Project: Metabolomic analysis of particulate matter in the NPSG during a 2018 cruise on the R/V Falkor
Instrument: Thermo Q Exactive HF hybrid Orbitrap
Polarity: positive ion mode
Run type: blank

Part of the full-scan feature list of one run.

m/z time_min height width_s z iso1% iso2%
176.875 21.25 1.5e5 20 - - -
388.804 21.25 1.4e5 10 - - -
313.895 21.25 1.1e5 4 - - -
397.852 21.26 2.1e5 22 - - -
778.299 21.26 1.2e5 6 - - -
99.532 21.26 1.2e5 5 - - -
428.796 21.26 1.2e5 7 - - -
230.908 21.26 1.1e5 11 - - -
310.880 21.28 2.9e5 25 - - -
336.872 21.28 2.7e5 32 - - -
309.883 21.28 2.0e5 28 - - -
203.919 21.28 1.7e5 22 - - -
240.886 21.28 1.1e5 6 - - -
496.793 21.29 2.3e5 22 - - -
762.769 21.29 1.2e5 7 - - -
213.939 21.29 1.0e5 4 - - -
708.722 21.29 9.9e4 14 - - -
111.039 21.31 1.1e5 17 - - -
416.844 21.31 1.1e5 12 - - -
64.987 21.31 1.0e5 13 - - -
587.784 21.32 1.2e5 6 - - -
95.049 21.32 1.1e5 16 - - -
266.929 21.34 2.9e5 11 - - -
390.830 21.34 2.9e5 27 - - -
204.916 21.34 2.6e5 23 - - -
603.817 21.34 1.7e5 15 - - -
442.862 21.34 1.6e5 28 - - -
234.077 21.34 1.1e5 12 - - -
634.821 21.34 1.0e5 10 - - -
284.867 21.35 2.4e5 27 - - -
90.526 21.35 2.2e5 7 - - -
562.766 21.35 2.0e5 19 - - -
83.536 21.35 1.6e5 14 - - -
548.788 21.35 1.6e5 18 - - -
482.858 21.35 1.2e5 8 - - -
275.940 21.35 8.1e4 12 - - -
218.896 21.37 2.7e5 24 - - -
348.875 21.37 2.5e5 27 - - -
393.864 21.37 1.4e5 12 - - -
637.781 21.37 1.4e5 11 - - -
111.081 21.37 1.4e5 14 - - -
178.903 21.37 1.2e5 17 - - -
390.853 21.37 1.1e5 6 - - -
91.055 21.37 1.1e5 14 - - -
188.948 21.37 1.0e5 11 - - -
139.075 21.37 1.0e5 13 - - -
397.878 21.37 9.7e4 10 - - -
109.065 21.37 9.7e4 13 - - -
452.841 21.37 9.2e4 7 - - -
388.867 21.37 8.6e4 7 - - -
555.819 21.37 7.7e4 8 - - -
129.332 21.40 2.4e5 6 - - -
121.966 21.40 1.6e5 16 - - -
102.092 21.40 1.1e5 12 - - -
102.034 21.41 2.9e5 20 - - -
94.547 21.41 1.8e5 7 - - -
161.999 21.41 1.8e5 9 - - -
129.062 21.41 1.3e5 10 - - -
333.902 21.41 1.2e5 12 - - -
442.823 21.41 9.7e4 11 - - -
141.091 21.41 8.0e4 12 - - -
160.965 21.42 3.0e5 12 - - -
137.984 21.42 2.6e5 19 - - -
171.149 21.42 2.5e5 52 - - -
136.946 21.42 2.0e5 22 - - -
165.012 21.42 1.5e5 12 - - -
326.899 21.42 1.4e5 15 - - -
104.009 21.42 1.2e5 8 - - -
194.118 21.42 1.0e5 10 - - -
310.926 21.42 7.5e4 8 - - -
456.800 21.44 9.7e4 5 - - -
123.010 21.44 8.9e4 9 - - -
324.859 21.45 2.4e5 28 - - -
334.865 21.45 2.0e5 4 - - -
163.033 21.45 1.8e5 17 - - -
152.071 21.45 1.3e5 22 - - -
140.017 21.45 1.0e5 12 - - -
227.128 21.45 8.2e4 4 - - -
564.790 21.45 8.1e4 6 - - -
131.118 21.45 7.7e4 6 - - -
516.814 21.45 6.7e4 5 - - -
338.341 21.47 2.3e5 24 - - -
350.899 21.47 1.9e5 12 - - -
282.279 21.47 1.8e5 23 - - -
97.065 21.47 1.7e5 28 - - -
101.026 21.47 1.4e5 9 - - -
95.086 21.47 1.2e5 13 - - -
113.108 21.47 1.1e5 21 - - -
72.081 21.47 9.0e4 9 - - -
153.091 21.47 8.1e4 6 - - -
223.096 21.47 7.4e4 6 - - -
185.924 21.47 7.3e4 7 - - -
88.113 21.47 7.1e4 8 - - -
119.069 21.47 5.2e4 6 - - -
80.980 21.48 3.0e5 18 - - -
244.908 21.48 2.6e5 23 - - -
149.023 21.48 2.3e5 61 - - -
166.065 21.48 2.1e5 22 - - -
84.012 21.48 1.7e5 21 - - -
104.071 21.48 1.5e5 23 - - -
171.113 21.48 1.5e5 16 - - -
229.950 21.48 1.4e5 19 - - -
102.022 21.48 1.4e5 12 - - -
454.842 21.48 1.3e5 11 - - -
118.035 21.48 1.0e5 10 - - -
189.957 21.48 1.0e5 12 - - -
112.076 21.48 9.9e4 9 - - -
260.913 21.48 9.6e4 7 - - -
392.855 21.48 9.4e4 6 - - -
83.039 21.48 9.2e4 6 - - -
218.955 21.48 8.1e4 6 - - -
177.055 21.48 8.0e4 4 - - -
115.076 21.48 5.1e4 6 - - -
284.927 21.50 2.7e5 14 - - -
166.046 21.50 2.5e5 14 - - -
244.935 21.50 2.1e5 13 - - -
416.870 21.50 2.1e5 14 - - -
129.332 21.50 2.1e5 4 - - -
203.956 21.50 2.1e5 32 - - -
98.991 21.50 1.6e5 6 - - -
83.015 21.50 1.6e5 20 - - -
169.086 21.50 1.5e5 19 - - -
99.532 21.50 1.2e5 10 - - -
132.102 21.50 1.2e5 9 - - -
183.102 21.50 1.0e5 10 - - -
125.096 21.50 9.7e4 8 - - -
482.841 21.50 9.5e4 6 - - -
130.134 21.50 8.8e4 9 - - -
276.196 21.50 8.7e4 11 - - -
376.878 21.50 7.7e4 4 - - -
99.044 21.50 6.6e4 5 - - -
181.170 21.50 6.5e4 4 - - -
158.154 21.50 5.5e4 3 - - -
